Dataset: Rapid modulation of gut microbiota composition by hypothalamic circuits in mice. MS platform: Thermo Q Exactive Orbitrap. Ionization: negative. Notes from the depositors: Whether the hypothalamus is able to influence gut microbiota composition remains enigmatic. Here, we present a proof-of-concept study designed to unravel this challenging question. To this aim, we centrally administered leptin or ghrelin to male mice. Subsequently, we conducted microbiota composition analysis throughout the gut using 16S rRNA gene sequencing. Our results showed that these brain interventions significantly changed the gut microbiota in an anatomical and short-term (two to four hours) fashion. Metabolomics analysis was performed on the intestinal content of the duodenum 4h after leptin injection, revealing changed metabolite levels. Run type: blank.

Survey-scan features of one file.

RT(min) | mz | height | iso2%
4.46 | 68.0142 | 2.1e4 | -
4.46 | 336.8162 | 1.7e4 | -
4.52 | 150.0018 | 4.0e4 | -
4.52 | 123.0135 | 3.4e4 | -
4.52 | 148.0165 | 2.8e4 | -
4.52 | 112.9562 | 2.4e4 | -
4.52 | 156.0316 | 2.4e4 | -
4.52 | 94.0166 | 2.3e4 | -
4.52 | 181.9005 | 2.3e4 | -
4.52 | 143.0725 | 2.1e4 | -
4.57 | 251.8385 | 3.5e4 | -
4.57 | 200.9321 | 3.1e4 | -
4.63 | 183.0053 | 1.4e5 | -
4.63 | 329.1528 | 3.2e4 | -
4.63 | 195.9770 | 3.1e4 | -
4.63 | 154.9198 | 2.5e4 | -
4.68 | 108.9032 | 2.2e5 | -
4.68 | 72.9433 | 1.1e5 | -
4.68 | 168.8588 | 4.4e4 | -
4.68 | 197.0230 | 3.4e4 | -
4.68 | 167.0110 | 2.2e4 | -
4.68 | 191.1084 | 1.8e4 | -
4.73 | 185.0135 | 1.9e5 | -
4.73 | 70.9461 | 1.6e5 | -
4.73 | 146.9734 | 5.3e4 | -
4.73 | 246.9269 | 2.9e4 | -
4.73 | 81.9786 | 2.8e4 | -
4.73 | 121.0420 | 2.5e4 | -
4.73 | 82.0301 | 2.2e4 | -
4.73 | 245.9470 | 2.2e4 | -
4.73 | 291.8987 | 2.2e4 | -
4.79 | 150.8878 | 1.1e5 | -
4.79 | 173.0099 | 7.1e4 | -
4.79 | 235.8646 | 4.5e4 | -
4.79 | 92.0106 | 3.5e4 | -
4.79 | 127.0526 | 3.0e4 | -
4.79 | 211.9139 | 2.8e4 | -
4.79 | 119.9871 | 2.7e4 | -
4.84 | 112.9828 | 5.7e4 | -
4.84 | 171.8327 | 4.7e4 | -
4.84 | 110.0260 | 4.4e4 | -
4.84 | 195.8771 | 4.4e4 | -
4.84 | 181.0377 | 4.3e4 | -
4.84 | 168.0314 | 3.0e4 | -
4.84 | 121.9477 | 2.8e4 | -
4.84 | 183.0190 | 2.5e4 | -
4.84 | 119.0263 | 2.4e4 | -
4.84 | 165.0567 | 2.1e4 | -
4.84 | 182.0468 | 2.0e4 | -
4.84 | 155.9951 | 2.0e4 | -
4.89 | 123.9723 | 1.4e5 | -
4.89 | 167.8377 | 7.2e4 | -
4.89 | 91.0149 | 4.9e4 | -
4.89 | 127.9406 | 2.8e4 | -
4.89 | 143.0361 | 2.2e4 | -
4.89 | 134.9771 | 2.2e4 | -
4.89 | 139.9306 | 2.1e4 | -
4.95 | 137.9191 | 1.7e5 | -
4.95 | 189.0414 | 1.6e5 | -
4.95 | 90.9807 | 1.5e5 | -
4.95 | 137.0004 | 6.4e4 | -
4.95 | 194.1043 | 4.4e4 | -
4.95 | 186.8926 | 3.4e4 | -
4.95 | 68.0142 | 3.2e4 | -
4.95 | 236.0054 | 2.8e4 | -
4.95 | 129.9375 | 2.3e4 | -
4.95 | 190.0268 | 2.3e4 | -
4.95 | 450.2856 | 1.8e4 | -
5.00 | 140.9873 | 7.8e4 | -
5.00 | 140.0113 | 7.3e4 | -
5.00 | 87.9732 | 5.6e4 | -
5.00 | 173.0471 | 4.4e4 | -
5.00 | 124.0086 | 3.5e4 | -
5.00 | 263.8909 | 2.7e4 | -
5.00 | 74.9404 | 2.4e4 | -
5.05 | 229.0132 | 4.8e4 | -
5.05 | 160.0265 | 3.1e4 | -
5.05 | 375.2756 | 2.5e4 | -
5.05 | 146.9399 | 1.7e4 | -
5.11 | 183.0051 | 1.3e5 | -
5.11 | 306.0580 | 7.3e4 | -
5.11 | 279.0389 | 5.9e4 | -
5.11 | 137.9679 | 3.0e4 | -
5.16 | 96.9231 | 7.7e4 | -
5.16 | 214.0222 | 7.5e4 | -
5.16 | 101.0255 | 2.2e4 | -
5.22 | 170.9453 | 3.8e4 | -
5.22 | 195.9770 | 3.0e4 | -
5.22 | 358.9372 | 2.1e4 | -
5.27 | 137.0002 | 6.0e4 | -
5.27 | 142.9741 | 4.5e4 | -
5.27 | 146.0372 | 4.5e4 | -
5.27 | 184.8951 | 4.4e4 | -
5.27 | 228.9016 | 3.9e4 | -
5.27 | 188.0570 | 3.8e4 | -
5.27 | 164.8920 | 3.4e4 | -
5.27 | 103.0411 | 3.2e4 | -
5.27 | 177.0425 | 2.1e4 | -
5.32 | 183.0052 | 1.5e5 | -
5.32 | 70.9462 | 1.4e5 | -
